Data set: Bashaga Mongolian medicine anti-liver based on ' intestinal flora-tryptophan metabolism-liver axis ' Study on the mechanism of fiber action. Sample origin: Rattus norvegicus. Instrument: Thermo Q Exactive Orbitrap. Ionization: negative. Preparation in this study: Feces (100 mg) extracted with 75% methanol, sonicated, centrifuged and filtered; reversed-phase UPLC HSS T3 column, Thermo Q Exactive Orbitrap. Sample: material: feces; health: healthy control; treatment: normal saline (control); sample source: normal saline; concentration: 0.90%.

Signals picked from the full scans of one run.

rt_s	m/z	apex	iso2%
63	344.8896	2.6e5	-
63	443.9094	2.6e5	-
63	131.9777	2.2e5	-
63	228.9688	2.0e5	-
63	248.9591	2.0e5	-
63	445.9069	1.6e5	-
63	519.8441	1.5e5	-
63	405.8638	1.5e5	-
63	434.8666	1.5e5	-
63	362.9401	1.4e5	-
63	200.9736	1.4e5	-
63	407.9246	1.4e5	-
63	414.8609	1.4e5	-
63	278.9074	1.2e5	-
63	422.8859	6.9e4	-
66	470.9023	4.9e5	-
66	156.9619	3.2e5	-
66	116.9196	2.9e5	-
66	100.9323	2.1e5	-
66	276.9140	1.9e5	-
66	102.9874	1.3e5	-
66	133.9226	9.9e4	-
66	117.9178	5.8e4	-
66	178.9483	5.6e4	-
66	322.9415	5.5e4	-
68	173.9253	2.3e5	-
68	342.9434	1.8e5	-
68	459.8704	1.5e5	-
68	129.9352	1.4e5	-
68	306.9085	1.3e5	-
68	118.9651	5.5e4	-
68	162.8925	5.0e4	-
70	228.9632	5.0e5	-
70	227.9659	3.9e5	-
70	190.9277	3.8e5	-
70	264.9347	1.9e5	-
70	345.8893	1.9e5	-
70	179.9356	8.6e4	-
72	154.0613	5.0e5	-
72	162.9391	4.1e5	-
72	146.9650	4.0e5	-
72	127.0138	3.5e4	-
76	289.1406	4.4e5	-
76	219.8449	3.9e5	-
76	221.8421	2.3e5	-
76	390.1521	2.1e5	-
76	307.1513	1.5e5	-
76	261.9787	9.1e4	-
76	217.1189	7.0e4	-
76	171.0055	6.2e4	-
76	161.0559	4.8e4	-
76	263.0885	4.1e4	-
78	196.0278	5.1e5	-
78	238.0484	5.0e5	-
78	270.9108	5.0e5	-
78	183.9699	4.7e5	-
78	125.8720	4.4e5	-
78	102.0547	4.4e5	-
78	124.0062	4.1e5	-
78	175.0716	4.0e5	-
78	317.1466	3.8e5	-
78	196.8107	3.8e5	-
78	241.0116	3.7e5	-
78	333.9634	3.6e5	-
78	205.0823	3.4e5	-
78	381.1084	3.3e5	-
78	272.9078	3.2e5	-
78	232.0935	3.1e5	-
78	333.0593	3.0e5	-
78	122.8930	2.9e5	-
78	302.1358	2.7e5	-
78	275.0541	2.6e5	-
78	334.1255	2.3e5	-
78	204.0039	2.3e5	-
78	261.0728	2.3e5	-
78	236.0341	2.2e5	-
78	306.8875	2.1e5	-
78	157.0609	2.1e5	-
78	260.1252	2.0e5	-
78	313.9741	2.0e5	-
78	202.0826	1.9e5	-
78	203.7984	1.8e5	-
78	159.8591	1.6e5	-
78	258.0384	1.6e5	-
78	194.9052	1.6e5	-
78	305.0645	1.6e5	-
78	253.0564	1.5e5	-
78	306.9990	1.4e5	-
78	242.0515	1.4e5	-
78	272.0074	1.4e5	-
78	275.1249	1.2e5	-
78	321.0873	1.1e5	-
78	286.0603	1.0e5	-
78	118.9315	9.7e4	-
78	284.1253	9.7e4	-
78	315.9802	9.0e4	-
80	259.0128	4.2e5	-
80	182.0120	3.8e5	-
80	202.0714	3.6e5	-
80	394.0207	3.4e5	-
80	240.0181	2.8e5	-
80	243.0619	2.2e5	-
80	270.9588	2.2e5	-
80	204.0872	2.1e5	-
80	155.0009	2.1e5	-
80	446.1778	2.1e5	-
80	288.9528	2.0e5	-
80	221.0233	1.6e5	-
80	400.1474	1.5e5	-
80	223.0455	1.5e5	-
80	232.0464	1.5e5	-
80	167.9963	1.4e5	-
80	256.0492	1.3e5	-
80	239.9382	1.3e5	-
80	241.7931	1.3e5	-
80	280.1036	1.2e5	-
80	160.0242	1.0e5	-
80	129.0181	9.8e4	-
80	123.9008	9.6e4	-
80	237.9383	8.8e4	-
80	162.0763	4.1e4	-
82	349.0722	4.6e5	-
82	267.9443	4.5e5	-
82	211.0007	3.6e5	-
82	248.9706	3.0e5	-
82	152.9948	2.9e5	-
82	210.9913	2.8e5	-
82	209.0661	2.7e5	-
82	157.0133	2.4e5	-
82	187.0186	2.3e5	-
82	199.0275	2.3e5	-
82	180.0327	2.3e5	-
82	168.9803	2.2e5	-
82	210.0072	2.2e5	-
82	313.9498	1.7e5	-
82	195.0075	1.7e5	-
82	269.9413	1.7e5	-
82	330.1306	1.5e5	-
82	122.9745	1.2e5	-
82	181.0711	1.2e5	-
82	379.0210	1.1e5	-
82	200.0558	1.1e5	-
82	321.9628	1.0e5	-
82	248.0776	8.3e4	-
82	257.0338	7.8e4	-
82	229.9979	7.6e4	-
82	259.1048	6.6e4	-
85	319.0614	4.7e5	-
85	233.0775	4.4e5	-
85	237.9334	4.2e5	-
85	138.9696	4.0e5	-
85	155.8646	3.8e5	-
85	170.9960	3.1e5	-
85	237.0184	2.6e5	-
85	343.8916	2.5e5	-
85	222.8294	2.4e5	-
85	178.0713	2.3e5	-
85	286.9536	2.3e5	-
85	556.1645	2.2e5	-
85	141.8670	2.2e5	-
85	221.0774	2.1e5	-
85	160.0605	1.9e5	-
85	118.9257	1.7e5	-
85	201.9200	1.7e5	-
85	285.0286	1.6e5	-
85	171.9456	1.5e5	-
85	242.0337	1.4e5	-
85	277.9730	1.2e5	-
85	152.0013	1.2e5	-
85	447.0818	1.2e5	-
85	323.9787	1.2e5	-
85	143.8640	1.0e5	-
85	253.0136	8.4e4	-
85	176.8360	8.3e4	-
85	278.0882	6.1e4	-
85	103.0387	6.0e4	-
87	517.1410	4.7e5	-
87	132.8667	4.1e5	-
87	114.9329	3.9e5	-
87	431.0049	3.4e5	-
87	429.9973	3.1e5	-
87	380.9242	2.9e5	-
87	382.9210	2.8e5	-
87	721.2004	2.8e5	-
87	260.0887	2.6e5	-
87	134.8636	2.4e5	-
87	140.9853	2.3e5	-
87	238.0930	2.1e5	-
87	180.9804	2.1e5	-
87	219.0981	1.9e5	-
87	457.0507	1.7e5	-
87	344.9475	1.7e5	-
87	409.0846	1.6e5	-
87	355.0885	1.6e5	-
87	246.1094	1.4e5	-
87	255.0180	1.4e5	-
87	556.0732	1.2e5	-
87	126.9039	1.2e5	-
87	195.9915	1.1e5	-
87	206.9962	1.1e5	-
87	238.9864	1.1e5	-
89	188.9968	4.7e5	-
89	222.9913	4.4e5	-
89	455.1021	4.2e5	-
89	457.1199	3.9e5	-
89	203.0667	3.3e5	-
89	267.0721	3.2e5	-
89	415.1095	3.0e5	-
89	544.0730	3.0e5	-
89	169.0167	2.7e5	-
89	173.0559	2.7e5	-
89	427.0182	2.6e5	-
89	300.0396	2.4e5	-
89	425.0708	2.4e5	-
89	224.0230	2.4e5	-
89	418.1124	2.3e5	-
89	458.0236	2.3e5	-
89	309.0834	2.1e5	-
89	323.0986	2.0e5	-
89	222.0073	2.0e5	-
89	247.9624	1.9e5	-
89	125.0232	1.9e5	-
89	462.0930	1.9e5	-
89	115.0389	1.6e5	-
89	170.0450	1.6e5	-
89	482.0370	1.6e5	-
89	482.0212	1.6e5	-
89	389.1679	1.4e5	-
89	346.9447	1.4e5	-
89	289.0543	1.3e5	-
89	408.0240	1.2e5	-
89	334.9943	1.1e5	-
89	492.9940	1.1e5	-
89	110.9745	1.1e5	-
89	383.0131	1.0e5	-
89	345.0499	9.5e4	-
89	236.0773	9.2e4	-
89	362.9897	8.1e4	-
89	294.0290	7.9e4	-
89	265.0565	7.8e4	-
91	383.1198	5.1e5	-
91	335.0920	5.0e5	-
91	417.1251	4.8e5	-
91	711.2199	4.6e5	-
91	282.0290	4.5e5	-
91	589.1623	4.5e5	-
91	237.0663	4.4e5	-
91	327.0933	4.2e5	-
91	425.1302	4.2e5	-
91	247.0934	4.1e5	-
91	483.0995	3.9e5	-
91	593.1573	3.8e5	-
91	443.1406	3.7e5	-
91	207.0504	3.6e5	-
91	471.1355	3.3e5	-
91	601.1286	2.8e5	-
91	152.9853	2.7e5	-
91	344.0835	2.7e5	-
91	211.0277	2.6e5	-
91	164.9854	2.6e5	-
91	827.2677	2.4e5	-
91	225.0989	2.4e5	-
91	646.0686	2.2e5	-
91	167.0010	2.2e5	-
91	319.1148	2.2e5	-
91	288.9882	2.1e5	-
91	253.0025	2.0e5	-
91	234.0617	2.0e5	-
91	174.0763	2.0e5	-
91	284.0446	2.0e5	-
91	251.0773	1.9e5	-
91	262.0568	1.8e5	-
91	413.1303	1.7e5	-
91	609.1885	1.6e5	-
91	681.2090	1.5e5	-
91	142.0499	1.4e5	-
91	449.1074	1.4e5	-
91	506.1364	1.4e5	-
91	197.0213	1.3e5	-
91	339.0938	1.3e5	-
91	701.1897	1.3e5	-
91	462.1725	1.2e5	-
91	271.0129	1.2e5	-
91	231.0984	1.2e5	-
91	297.0832	1.2e5	-
91	500.0717	1.2e5	-
91	325.0782	1.2e5	-
91	218.0666	1.2e5	-
91	254.0340	1.1e5	-
91	275.0887	1.1e5	-
91	290.0883	1.1e5	-
91	647.2030	1.1e5	-
91	706.1245	1.0e5	-
91	194.0123	1.0e5	-
91	379.1362	1.0e5	-
91	210.0437	8.8e4	-
91	100.0391	8.6e4	-
91	204.0509	8.6e4	-
91	320.0082	8.3e4	-
91	214.0829	8.0e4	-
91	454.0056	7.3e4	-
91	226.0104	7.1e4	-
91	411.0235	7.1e4	-
91	239.0228	6.9e4	-
91	230.0782	6.6e4	-
91	457.0164	6.5e4	-
91	291.0770	6.3e4	-
91	289.1044	6.3e4	-
91	371.1201	5.8e4	-
91	268.0498	5.7e4	-
93	374.0942	5.0e5	-
93	476.1259	4.1e5	-
93	301.1042	3.1e5	-
93	220.0394	2.8e5	-
93	473.1514	1.8e5	-
93	253.0928	1.8e5	-
93	485.1521	1.7e5	-
93	536.1469	1.5e5	-
93	306.1129	1.1e5	-
93	264.1453	1.1e5	-
93	484.1391	1.0e5	-
93	461.1521	1.0e5	-
93	318.1305	9.1e4	-
93	783.1499	8.4e4	-
93	203.0125	8.2e4	-
93	174.0400	7.0e4	-
93	296.0736	6.7e4	-
93	159.0290	5.0e4	-
93	303.1313	5.0e4	-
93	185.0560	4.7e4	-
95	338.1097	1.4e5	-
97	728.2101	2.2e5	-
97	429.1250	1.6e5	-
97	617.1540	9.7e4	-
97	620.0757	5.5e4	-
97	616.6195	4.5e4	-
99	209.9486	4.6e5	-
99	214.8795	4.0e5	-
99	195.9054	2.9e5	-
99	187.8603	2.3e5	-
99	168.8862	1.5e5	-
99	191.9456	1.4e5	-
99	189.8574	1.4e5	-
99	287.9262	1.4e5	-
99	201.8015	1.3e5	-
99	143.8641	1.2e5	-
99	216.8761	1.1e5	-
99	257.8192	8.4e4	-
99	301.9055	8.2e4	-
99	255.8221	7.8e4	-
99	208.9359	7.6e4	-
99	289.9234	7.0e4	-
99	193.8149	6.7e4	-
99	235.9180	6.0e4	-
99	220.8342	5.8e4	-
99	118.9316	4.5e4	-
99	405.9529	3.8e4	-
99	188.8941	2.9e4	-
99	259.9630	2.8e4	-
99	212.8843	2.7e4	-
102	247.8924	1.4e5	-
102	268.9199	7.5e4	-
102	213.9162	7.4e4	-
102	211.9461	5.7e4	-
102	180.8989	4.6e4	-
102	251.9494	4.1e4	-
102	175.9679	3.9e4	-
104	198.9358	7.7e4	-
104	215.9362	3.0e4	-
104	228.9043	2.8e4	-
104	206.8240	2.7e4	-
104	205.9025	2.5e4	-
104	184.9143	2.1e4	-
106	231.9314	1.7e5	-
106	232.9391	8.2e4	-
106	226.9089	6.2e4	-
106	161.8489	5.4e4	-
106	244.8968	5.1e4	-
106	197.8891	4.6e4	-
106	268.5055	4.3e4	-
106	257.8566	4.2e4	-
106	249.9291	3.7e4	-
106	116.9239	3.6e4	-
106	303.8871	3.5e4	-
106	250.8462	3.2e4	-
106	246.8863	3.0e4	-
106	220.8727	2.7e4	-
106	189.8699	2.7e4	-
106	221.9022	2.1e4	-
106	251.8223	2.1e4	-
106	165.9081	1.9e4	-
106	343.8367	1.9e4	-
106	250.8583	1.8e4	-
108	146.9376	4.8e5	-
108	190.9278	3.2e5	-
108	207.8363	2.3e5	-
108	179.9355	1.1e5	-
108	163.9279	1.1e5	-
108	216.8804	1.0e5	-
108	203.8449	8.1e4	-
